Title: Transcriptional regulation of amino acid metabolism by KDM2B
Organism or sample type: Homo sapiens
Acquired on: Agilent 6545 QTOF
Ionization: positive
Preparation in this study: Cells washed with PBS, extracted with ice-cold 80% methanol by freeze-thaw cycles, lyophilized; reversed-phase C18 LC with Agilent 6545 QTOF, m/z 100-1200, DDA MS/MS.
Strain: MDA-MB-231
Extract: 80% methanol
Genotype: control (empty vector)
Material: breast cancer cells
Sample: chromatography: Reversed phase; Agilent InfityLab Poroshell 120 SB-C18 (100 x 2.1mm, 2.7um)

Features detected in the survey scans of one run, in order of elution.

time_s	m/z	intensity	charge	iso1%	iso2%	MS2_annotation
84	198.0884	4.1e6	-	-	-
84	277.1025	4.1e6	-	-	-	C10H17N2O7+
84	128.0703	3.7e6	-	-	-
84	194.0478	3.3e6	-	-	-	C6H12NO4S+
84	101.0599	3.3e6	-	-	-	C5H9O2+
84	100.0759	2.2e6	-	-	-
84	170.0961	2.0e6	-	-	-
84	219.0970	1.9e6	-	-	-
84	173.0918	1.7e6	-	-	-
84	104.0707	1.6e6	-	-	-
85	444.0307	7.5e6	1	9	3
85	466.0133	3.7e6	1	11	-
85	347.1557	2.2e6	-	-	-
86	185.1279	2.1e6	2	21	-
86	229.1175	2.1e6	1	9	-
86	369.2489	1.9e6	1	21	-
86	157.0104	3.3e7	1	5	-
86	178.9925	8.4e6	-	-	-
86	325.0422	5.8e6	1	11	-
86	347.0240	3.6e6	1	12	-
86	192.0319	2.1e6	-	-	-	C6H10NO4S+
86	487.1153	1.6e6	1	18	7
87	160.1328	4.9e6	-	-	-
87	245.1122	2.0e6	-	-	-
88	167.0925	3.7e6	1	8	-
88	244.0918	1.8e6	-	-	-
88	170.0420	8.9e6	1	6	-
88	141.0655	4.1e6	1	6	-
88	106.0499	2.3e6	-	-	-
89	242.6415	4.6e6	2	21	-
91	254.5885	2.5e6	2	20	-
91	508.1705	2.1e6	1	19	-
91	348.0702	5.8e7	1	11	2
91	370.0513	1.2e7	1	10	2
91	146.0920	3.8e6	-	-	-
91	392.0326	3.1e6	1	11	-
92	162.0756	7.3e6	-	-	-	Glutamic acid gamma methyl ester, C6H11NO4 [M+H]+
92	361.1818	3.1e6	1	13	-	C13H25N6O6+
92	150.9684	1.9e6	-	-	-
92	132.9580	1.6e6	-	-	-
93	136.0616	5.9e6	-	-	-
93	204.1229	5.9e7	1	11	1	Acetylcarnitine, C9H18NO4 [M]+
94	140.0678	1.1e7	1	5	-
94	338.1011	5.1e6	1	9	4
94	235.1643	1.8e6	1	13	-
95	118.0861	3.6e8	1	6	-
95	211.0683	2.0e6	-	-	-	C7H12N2O4 [M+Na]+
95	686.0984	6.8e6	1	23	5
95	189.0863	3.9e6	1	9	-	C7H13N2O4+
96	664.1171	5.5e7	1	23	5
96	332.5613	1.7e7	2	25	-
96	364.0637	5.2e6	1	11	-
96	675.1067	3.2e6	2	49	-
97	168.0651	1.6e6	-	-	-
97	330.0718	2.2e7	1	11	4
97	971.1988	4.2e6	1	41	13
97	346.0451	1.7e6	-	-	-
98	638.1572	1.5e6	-	-	-
99	340.0793	3.3e6	1	14	-
99	306.1291	2.5e6	-	-	-
99	276.1177	2.0e6	-	-	-	C10H18N3O6+
99	308.0902	1.1e9	1	10	4
99	615.1742	9.1e7	1	23	9
99	922.2549	6.8e6	1	48	20
99	179.0478	4.6e6	-	-	-
99	233.0582	2.4e6	-	-	-
99	324.0848	1.5e6	-	-	-
100	637.1564	6.0e6	-	-	-
100	508.1709	2.2e6	1	20	-
101	290.0802	8.6e6	1	13	4
101	254.5881	1.5e6	2	24	-
102	176.0548	5.3e6	1	6	-
102	262.1274	1.8e6	1	9	-	C11H20NO6+
102	280.1385	1.4e7	1	13	-	C11H22NO7+
102	190.9632	1.8e6	-	-	-
103	102.1280	3.7e7	1	7	-
103	430.4432	3.2e6	-	-	-
104	219.0966	5.3e6	1	8	-	C8H15N2O5+
104	241.0788	1.5e6	1	8	-
104	150.0581	1.1e8	1	6	5
104	133.0315	1.5e7	1	5	4
104	104.0529	4.3e6	-	-	-
105	172.0397	2.6e6	-	-	-
106	166.0531	1.7e7	1	6	5	Methionine sulfoxide, C5H11NO3S [M+H]+
106	233.1121	1.6e6	-	-	-
108	148.0423	2.8e7	1	5	-	C5H10NO2S+
108	210.0603	2.5e7	1	7	1	C6H8O7 [M+NH4]+
108	215.0157	6.6e6	1	7	1
108	509.1535	4.2e6	1	20	3
108	255.0805	2.7e6	2	20	-
108	193.0335	2.0e6	-	-	-	Citric acid, C6H8O7 [M+H]+
108	129.0179	1.5e6	-	-	-
108	123.0552	5.1e7	1	7	-
111	470.1435	2.4e7	1	18	3
111	171.1488	2.9e6	1	8	-
111	249.0898	2.6e6	-	-	-
111	492.1246	1.6e6	1	20	3
112	164.9842	2.7e6	-	-	-
113	170.0808	7.7e7	1	9	-	C8H12NO3+
113	152.0700	3.3e6	-	-	-	C8H10NO2+
115	274.0911	2.9e6	1	11	-	C11H16NO7+
115	156.0764	1.5e6	-	-	-	C6H10N3O2+
116	174.1596	4.8e6	-	-	-
117	203.1019	1.8e6	-	-	-	C8H15N2O4+
117	130.0498	2.5e8	1	6	1
117	259.0920	3.8e7	1	11	1	C10H15N2O6+
117	152.0315	1.9e7	1	6	1
117	84.0448	1.1e7	1	6	-
117	281.0737	9.9e6	1	11	1
117	147.0759	2.2e6	-	-	-
118	229.9737	2.5e6	1	6	13
120	424.1018	1.5e7	1	15	3
120	162.0756	3.0e6	-	-	-	C6H12NO4+
122	380.1110	4.3e6	1	14	4
124	190.0704	8.3e7	1	8	1	C7H12NO5+
124	212.0522	1.3e7	1	8	-
124	401.1161	1.2e7	1	15	3
124	235.1283	7.4e6	1	10	1
124	172.0599	6.7e6	1	7	-
124	148.0599	3.7e6	-	-	-	C5H10NO4+
124	379.1341	3.0e6	-	-	-
124	307.0823	6.4e7	2	26	-
124	613.1596	2.6e7	1	25	9
124	308.0812	4.9e6	2	25	-
124	228.0262	2.4e6	1	7	7
124	113.0346	2.2e6	-	-	-
124	245.0760	1.9e6	1	11	-
125	364.1163	2.1e6	1	13	4
126	118.1226	2.0e6	-	-	-	C6H16NO+
128	219.1335	1.3e7	1	9	-	C9H19N2O4+
129	322.0767	3.4e7	1	13	2	C11H16NO10+
129	344.0573	3.3e6	1	13	2
133	305.0974	5.4e6	1	12	-
134	193.0677	4.1e6	2	18	-
135	385.1276	1.6e7	1	14	4	S-adenosylhomocysteine, C14H20N6O5S [M+H]+
135	401.1235	6.3e6	1	14	4
135	201.0650	2.4e6	2	14	-
135	383.1122	2.0e6	1	14	-
137	182.0807	2.9e8	1	10	-
137	165.0545	2.6e7	1	10	-
137	136.0756	2.4e7	1	8	-
137	363.1546	1.5e7	1	21	2	C18H23N2O6+
137	123.0441	8.1e6	1	8	-
137	204.0628	5.4e6	1	11	-
137	119.0492	3.7e6	-	-	-
137	147.0437	3.4e6	-	-	-	C9H7O2+
137	91.0545	2.3e6	1	8	-
137	95.0495	2.2e6	-	-	-
137	344.1331	2.1e6	1	17	3
137	282.0054	2.0e6	1	12	13
138	260.1960	2.3e6	1	13	-	C12H26N3O3+
138	296.0722	1.9e6	1	10	9
139	322.1057	1.2e7	1	11	4
140	338.1011	7.4e6	1	12	4	C11H20N3O7S+
140	388.1089	2.1e6	2	32	-
140	132.0654	5.7e6	-	-	-
140	90.0553	1.8e6	-	-	-
142	156.1380	2.5e6	-	-	-
148	143.0812	1.6e6	-	-	-	C6H11N2O2+
151	220.0812	1.8e6	1	8	-	C8H14NO6+
154	132.1018	5.4e8	1	6	-
154	86.0969	8.9e7	1	6	-
154	154.0833	4.1e6	1	9	-
154	232.0257	1.8e6	1	8	12
154	263.1954	6.4e6	1	12	-	C12H27N2O4+
155	268.1034	4.3e6	1	11	-
156	218.1380	1.2e7	1	11	-
159	198.0870	4.1e6	1	9	-
163	402.0932	1.6e6	1	17	4
164	380.1113	6.0e7	1	14	4
165	132.1018	6.3e8	1	6	-
165	86.0969	6.3e7	1	7	-
165	263.1953	5.9e6	1	15	-	C12H27N2O4+
165	154.0833	2.7e6	-	-	-
165	232.0257	1.7e6	1	8	16
172	322.1055	2.0e6	1	11	4
172	284.0979	5.5e6	1	10	1
174	269.0876	2.1e7	1	10	1	C10H12N4O5 [M+H]+
174	137.0454	2.0e7	1	6	-
174	314.1454	2.9e6	1	11	-
177	150.9685	3.1e6	-	-	-
182	294.1535	4.2e6	1	13	-
184	362.1005	3.3e6	1	14	4
186	194.0478	3.8e6	1	7	-	C6H12NO4S+
189	261.1439	1.7e6	-	-	-
201	350.1009	2.0e6	1	11	4
203	181.9868	1.7e6	-	-	-
207	144.0475	2.1e6	-	-	-
212	162.0580	3.2e6	-	-	-
212	180.0684	2.3e6	-	-	-
239	166.0861	6.9e8	1	10	-
239	120.0808	1.7e8	1	9	-	C8H10N+
239	331.1639	2.0e7	1	21	3	C18H23N2O4+
239	103.0545	1.5e7	1	10	-
239	131.0490	3.4e6	-	-	-
239	188.0677	3.2e6	1	9	-
239	149.0595	3.2e6	1	10	-
239	266.0101	3.0e6	1	13	10
239	107.0492	2.4e6	1	6	-
239	95.0494	1.9e6	1	7	-
